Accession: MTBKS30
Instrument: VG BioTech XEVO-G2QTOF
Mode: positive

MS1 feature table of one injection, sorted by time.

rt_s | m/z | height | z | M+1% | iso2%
86 | 137.058 | 2.4e2 | - | - | -
86 | 291.945 | 2.3e2 | - | - | -
86 | 215.014 | 1.3e2 | - | - | -
86 | 287.957 | 1.2e2 | - | - | -
87 | 287.974 | 2.2e2 | - | - | -
87 | 190.109 | 1.9e2 | - | - | -
87 | 440.981 | 1.5e2 | - | - | -
87 | 186.113 | 1.1e2 | - | - | -
88 | 394.981 | 2.3e2 | - | - | -
88 | 158.020 | 1.2e2 | - | - | -
89 | 435.979 | 1.7e2 | - | - | -
89 | 407.030 | 1.6e2 | - | - | -
89 | 69.000 | 1.4e2 | - | - | -
89 | 120.066 | 1.3e2 | - | - | -
90 | 144.102 | 3.0e2 | - | - | -
90 | 212.006 | 2.5e2 | - | - | -
90 | 242.980 | 1.7e2 | - | - | -
90 | 160.097 | 1.7e2 | - | - | -
90 | 332.555 | 1.3e2 | - | - | -
90 | 87.008 | 1.2e2 | - | - | -
90 | 382.026 | 1.2e2 | - | - | -
91 | 291.952 | 3.0e2 | - | - | -
91 | 123.056 | 2.0e2 | - | - | -
91 | 188.091 | 1.6e2 | - | - | -
91 | 102.055 | 1.2e2 | - | - | -
91 | 287.983 | 2.3e2 | - | - | -
91 | 394.995 | 1.6e2 | - | - | -
92 | 85.028 | 1.8e2 | - | - | -
92 | 437.969 | 2.8e2 | - | - | -
92 | 186.999 | 1.7e2 | - | - | -
92 | 162.077 | 1.6e2 | - | - | -
92 | 115.040 | 1.2e2 | - | - | -
93 | 164.075 | 2.7e2 | - | - | -
93 | 136.061 | 1.1e2 | - | - | -
94 | 206.010 | 1.4e2 | - | - | -
94 | 524.063 | 1.2e2 | - | - | -
94 | 277.071 | 1.2e2 | - | - | -
94 | 542.068 | 1.1e2 | - | - | -
94 | 131.056 | 1.1e2 | - | - | -
95 | 179.048 | 1.6e2 | - | - | -
95 | 143.959 | 1.4e2 | - | - | -
95 | 264.965 | 1.4e2 | - | - | -
95 | 263.962 | 2.8e2 | - | - | -
95 | 291.947 | 1.4e2 | - | - | -
95 | 256.133 | 1.3e2 | - | - | -
95 | 291.960 | 1.3e2 | - | - | -
96 | 198.147 | 1.5e2 | - | - | -
96 | 144.066 | 1.5e2 | - | - | -
96 | 230.986 | 1.4e2 | - | - | -
96 | 147.928 | 1.2e2 | - | - | -
96 | 84.043 | 1.1e2 | - | - | -
96 | 111.004 | 2.7e2 | - | - | -
96 | 169.979 | 1.2e2 | - | - | -
96 | 335.933 | 1.9e2 | - | - | -
96 | 184.984 | 1.1e2 | - | - | -
96 | 381.072 | 1.3e2 | - | - | -
96 | 186.958 | 1.3e2 | - | - | -
96 | 223.065 | 1.1e2 | - | - | -
97 | 128.950 | 3.5e2 | - | - | -
97 | 291.952 | 1.5e2 | - | - | -
97 | 145.954 | 1.2e2 | - | - | -
97 | 189.038 | 1.9e2 | - | - | -
97 | 115.038 | 1.8e2 | - | - | -
97 | 230.994 | 1.5e2 | - | - | -
97 | 84.046 | 1.4e2 | - | - | -
97 | 277.029 | 1.4e2 | - | - | -
99 | 127.036 | 1.2e2 | - | - | -
99 | 143.961 | 1.5e2 | - | - | -
99 | 131.055 | 1.1e2 | - | - | -
99 | 135.946 | 1.9e2 | - | - | -
99 | 114.055 | 1.7e2 | - | - | -
100 | 381.078 | 1.5e2 | - | - | -
100 | 159.963 | 1.2e2 | - | - | -
100 | 201.957 | 2.0e2 | - | - | -
100 | 144.068 | 1.3e2 | - | - | -
101 | 102.055 | 1.6e2 | - | - | -
101 | 186.109 | 1.4e2 | - | - | -
101 | 84.046 | 1.3e2 | - | - | -
101 | 159.967 | 1.1e2 | - | - | -
101 | 198.147 | 1.9e2 | - | - | -
101 | 130.022 | 1.8e2 | - | - | -
101 | 139.963 | 1.6e2 | - | - | -
101 | 186.958 | 1.4e2 | - | - | -
101 | 173.063 | 1.2e2 | - | - | -
101 | 228.025 | 1.2e2 | - | - | -
102 | 114.053 | 1.4e2 | - | - | -
102 | 186.953 | 2.0e2 | - | - | -
102 | 147.028 | 1.4e2 | - | - | -
102 | 115.039 | 1.2e2 | - | - | -
102 | 260.991 | 1.2e2 | - | - | -
102 | 159.972 | 1.1e2 | - | - | -
102 | 186.996 | 1.1e2 | - | - | -
102 | 428.038 | 1.4e2 | - | - | -
102 | 182.989 | 1.3e2 | - | - | -
103 | 113.964 | 2.3e2 | - | - | -
103 | 241.151 | 1.3e2 | - | - | -
103 | 184.987 | 1.3e2 | - | - | -
103 | 198.146 | 1.4e2 | - | - | -
103 | 114.972 | 1.3e2 | - | - | -
103 | 143.036 | 1.1e2 | - | - | -
103 | 111.003 | 1.1e2 | - | - | -
103 | 335.940 | 1.5e2 | - | - | -
104 | 202.953 | 2.8e2 | - | - | -
104 | 171.155 | 1.2e2 | - | - | -
104 | 116.070 | 1.2e2 | - | - | -
104 | 143.958 | 1.2e2 | - | - | -
104 | 159.962 | 1.1e2 | - | - | -
104 | 229.158 | 1.8e2 | - | - | -
104 | 84.043 | 1.8e2 | - | - | -
105 | 166.055 | 1.5e2 | - | - | -
105 | 289.968 | 1.4e2 | - | - | -
105 | 189.041 | 1.3e2 | - | - | -
105 | 179.049 | 1.7e2 | - | - | -
105 | 147.042 | 1.5e2 | - | - | -
105 | 229.153 | 1.1e2 | - | - | -
105 | 251.142 | 3.5e2 | - | - | -
105 | 261.943 | 2.4e2 | - | - | -
105 | 290.977 | 1.7e2 | - | - | -
105 | 245.982 | 1.6e2 | - | - | -
105 | 198.149 | 3.6e2 | - | - | -
105 | 408.000 | 2.1e2 | - | - | -
105 | 332.130 | 1.3e2 | - | - | -
106 | 242.070 | 1.9e2 | - | - | -
106 | 292.023 | 1.2e2 | - | - | -
106 | 230.983 | 3.3e2 | - | - | -
106 | 123.044 | 1.8e2 | - | - | -
106 | 175.088 | 1.4e2 | - | - | -
106 | 138.092 | 2.9e2 | - | - | -
106 | 242.061 | 1.7e2 | - | - | -
106 | 189.957 | 1.3e2 | - | - | -
106 | 73.029 | 1.2e2 | - | - | -
106 | 298.571 | 1.1e2 | - | - | -
107 | 221.092 | 3.6e2 | - | - | -
107 | 242.140 | 1.7e2 | - | - | -
107 | 153.126 | 1.1e2 | - | - | -
107 | 186.954 | 1.6e2 | - | - | -
107 | 170.044 | 1.6e2 | - | - | -
107 | 98.986 | 1.3e2 | - | - | -
109 | 103.040 | 1.2e2 | - | - | -
109 | 147.928 | 1.1e2 | - | - | -
109 | 251.136 | 1.6e2 | - | - | -
109 | 110.020 | 1.5e2 | - | - | -
109 | 318.119 | 1.2e2 | - | - | -
110 | 307.581 | 2.9e2 | - | - | -
110 | 202.955 | 2.7e2 | - | - | -
110 | 322.108 | 1.8e2 | - | - | -
110 | 484.119 | 1.7e2 | - | - | -
110 | 128.949 | 3.8e2 | - | - | -
111 | 176.089 | 2.0e2 | - | - | -
111 | 613.171 | 1.4e2 | - | - | -
111 | 128.952 | 3.2e2 | - | - | -
111 | 322.104 | 1.3e2 | - | - | -
111 | 292.052 | 1.2e2 | - | - | -
112 | 310.056 | 1.7e2 | - | - | -
112 | 269.109 | 3.0e2 | - | - | -
112 | 169.977 | 1.9e2 | - | - | -
112 | 202.961 | 1.6e2 | - | - | -
112 | 237.083 | 1.3e2 | - | - | -
113 | 139.000 | 1.5e2 | - | - | -
113 | 142.122 | 1.5e2 | - | - | -
113 | 306.098 | 1.2e2 | - | - | -
114 | 169.981 | 1.9e2 | - | - | -
114 | 366.132 | 1.6e2 | - | - | -
114 | 171.991 | 1.8e2 | - | - | -
114 | 307.586 | 1.3e2 | - | - | -
114 | 308.084 | 3.6e2 | - | - | -
114 | 182.983 | 2.9e2 | - | - | -
114 | 259.072 | 1.3e2 | - | - | -
115 | 159.963 | 1.8e2 | - | - | -
115 | 158.002 | 1.3e2 | - | - | -
115 | 120.076 | 1.1e2 | - | - | -
115 | 128.952 | 3.4e2 | - | - | -
115 | 186.075 | 3.2e2 | - | - | -
115 | 110.020 | 1.6e2 | - | - | -
115 | 148.059 | 2.1e2 | - | - | -
115 | 137.045 | 2.1e2 | - | - | -
115 | 381.077 | 1.5e2 | - | - | -
115 | 142.127 | 1.2e2 | - | - | -
116 | 142.118 | 1.8e2 | - | - | -
116 | 229.154 | 1.7e2 | - | - | -
116 | 405.108 | 1.3e2 | - | - | -
116 | 241.150 | 2.8e2 | - | - | -
116 | 112.018 | 2.0e2 | - | - | -
116 | 153.128 | 1.2e2 | - | - | -
116 | 476.122 | 2.3e2 | - | - | -
116 | 110.022 | 1.5e2 | - | - | -
116 | 96.960 | 1.4e2 | - | - | -
116 | 251.144 | 1.1e2 | - | - | -
118 | 476.115 | 1.5e2 | - | - | -
118 | 302.091 | 1.4e2 | - | - | -
118 | 346.112 | 1.2e2 | - | - | -
118 | 154.989 | 1.4e2 | - | - | -
119 | 307.084 | 3.3e2 | - | - | -
119 | 113.963 | 2.2e2 | - | - | -
119 | 422.116 | 1.8e2 | - | - | -
119 | 237.090 | 1.6e2 | - | - | -
119 | 182.967 | 1.5e2 | - | - | -
119 | 130.047 | 2.1e2 | - | - | -
119 | 121.063 | 1.6e2 | - | - | -
119 | 310.060 | 1.3e2 | - | - | -
